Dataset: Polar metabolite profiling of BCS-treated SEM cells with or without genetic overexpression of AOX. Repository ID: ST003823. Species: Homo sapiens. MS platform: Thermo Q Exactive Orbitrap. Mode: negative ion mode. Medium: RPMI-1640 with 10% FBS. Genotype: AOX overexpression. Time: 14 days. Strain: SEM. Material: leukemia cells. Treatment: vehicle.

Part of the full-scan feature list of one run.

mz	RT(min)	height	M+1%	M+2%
155.071	9.74	1.0e5	-	-
365.125	9.74	6.5e4	-	-
337.094	9.74	6.4e4	-	-
213.017	9.74	5.5e4	-	-
303.045	9.74	5.3e4	-	-
427.125	9.76	8.4e4	-	-
168.043	9.76	1.1e6	4	-
78.959	9.76	9.1e5	-	-
122.985	9.76	6.5e5	-	-
280.035	9.76	5.5e5	5	-
152.012	9.76	3.7e5	-	-
134.047	9.76	2.6e5	-	-
218.035	9.76	2.4e5	-	-
88.040	9.76	1.6e5	-	-
131.083	9.76	1.0e5	-	-
226.048	9.76	9.6e4	-	-
86.025	9.76	8.7e4	-	-
167.035	9.76	7.9e4	-	-
123.993	9.76	7.3e4	-	-
174.088	9.76	6.9e4	-	-
312.085	9.76	6.4e4	-	-
92.025	9.76	6.0e4	-	-
299.044	9.76	5.4e4	-	-
733.187	9.76	5.4e4	-	-
169.123	9.76	5.2e4	-	-
548.190	9.78	1.4e5	26	-
242.080	9.79	3.0e5	-	-
220.147	9.79	7.7e4	-	-
149.045	9.79	7.6e4	-	-
109.041	9.79	5.5e4	-	-
233.030	9.79	5.2e4	-	-
112.988	9.81	7.6e5	-	-
71.014	9.81	3.1e5	-	-
374.086	9.81	2.2e5	16	-
98.025	9.81	1.5e5	-	-
392.096	9.81	9.6e4	-	-
184.038	9.81	9.1e4	-	-
191.010	9.81	7.7e4	-	-
399.078	9.81	6.0e4	-	-
223.046	9.81	5.4e4	-	-
869.193	9.84	1.2e5	-	-
408.059	9.84	9.7e4	-	-
159.103	9.84	8.9e4	-	-
337.041	9.84	8.0e4	-	-
197.913	9.84	6.9e4	-	-
172.958	9.84	6.7e4	-	-
686.125	9.85	7.5e5	32	13
689.129	9.86	1.5e5	19	16
279.233	9.86	1.1e5	-	-
229.959	9.86	9.6e4	-	-
153.989	9.86	7.2e4	-	-
749.184	9.86	6.5e4	-	-
125.024	9.86	6.0e4	-	-
125.002	9.86	5.4e4	-	-
156.001	9.86	5.3e4	-	-
393.049	9.88	7.9e5	13	-
300.049	9.88	1.9e5	-	-
392.052	9.88	1.5e5	-	-
251.024	9.88	2.2e5	38	-
250.144	9.88	1.1e5	-	-
112.999	9.88	8.5e4	-	-
138.014	9.88	7.1e4	-	-
236.037	9.88	7.0e4	-	-
251.165	9.88	5.1e4	-	-
307.065	9.90	1.2e6	11	5
334.125	9.90	6.7e4	-	-
155.000	9.91	7.5e5	-	-
473.080	9.91	1.7e5	23	-
197.978	9.91	1.7e5	-	-
164.056	9.91	1.6e5	-	-
197.057	9.91	1.1e5	-	-
226.083	9.91	9.8e4	-	-
163.113	9.91	8.9e4	-	-
96.009	9.91	8.6e4	-	-
275.041	9.91	6.8e4	-	-
111.045	9.91	5.8e4	-	-
179.046	9.91	5.7e4	-	-
280.983	9.91	5.3e4	-	-
412.065	9.93	7.5e4	-	-
123.999	9.93	5.8e5	-	-
525.036	9.93	2.4e5	32	12
675.073	9.93	1.4e5	35	-
193.035	9.93	1.1e5	-	-
288.917	9.93	1.0e5	-	-
153.991	9.93	9.1e4	-	-
509.057	9.93	7.1e4	-	-
528.040	9.93	6.7e4	-	-
249.061	9.93	5.7e4	-	-
197.999	9.93	5.2e4	-	-
319.040	9.93	5.1e4	-	-
125.766	9.93	4.9e4	-	-
129.014	9.96	1.1e5	-	-
717.066	9.96	9.2e4	-	-
269.248	9.96	8.2e4	-	-
546.098	9.96	5.9e4	-	-
363.034	9.98	5.3e5	12	-
381.045	9.98	2.8e5	-	-
489.075	9.98	7.8e4	19	-
259.022	9.98	5.6e4	-	-
221.082	9.98	5.5e4	-	-
